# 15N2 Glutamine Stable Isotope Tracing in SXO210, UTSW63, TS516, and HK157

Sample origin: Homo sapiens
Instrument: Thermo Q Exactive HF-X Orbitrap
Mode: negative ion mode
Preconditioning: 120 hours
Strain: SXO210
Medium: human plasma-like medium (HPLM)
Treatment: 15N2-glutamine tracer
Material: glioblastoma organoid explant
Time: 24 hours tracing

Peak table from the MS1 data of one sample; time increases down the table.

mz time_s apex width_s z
119.011 509 1.6e5 40 -
354.034 509 1.4e5 5 -
170.997 509 1.2e5 9 -
657.125 509 1.2e5 7 -
321.038 509 9.7e4 7 -
241.217 509 9.4e4 69 -
130.051 509 9.2e4 27 -
244.014 509 9.0e4 9 -
327.997 509 8.7e4 5 -
221.067 509 6.4e4 9 -
77.040 511 6.1e5 8 -
165.031 511 5.2e5 7 -
337.063 511 4.9e5 7 -
353.037 511 4.5e5 7 -
103.053 511 4.3e5 8 -
353.066 511 3.9e5 10 -
375.019 511 3.8e5 7 -
320.011 511 3.8e5 11 -
359.045 511 3.4e5 5 -
165.009 511 3.2e5 6 -
513.068 511 2.1e5 9 -
309.076 511 2.1e5 10 -
86.025 511 1.8e5 15 -
250.020 511 1.5e5 10 -
390.993 511 1.2e5 7 -
116.935 511 1.2e5 21 -
338.061 511 1.1e5 5 -
369.011 511 9.7e4 5 -
71.014 511 9.3e4 34 -
165.007 512 4.5e5 26 -
316.078 512 3.3e5 7 -
266.005 512 2.4e5 13 -
163.062 512 1.8e5 34 -
334.055 512 1.7e5 14 -
185.118 512 8.8e4 89 -
77.857 512 6.6e4 49 -
139.976 512 5.5e4 7 -
119.037 513 3.1e5 8 -
250.031 513 2.2e5 13 -
158.970 513 1.9e5 22 -
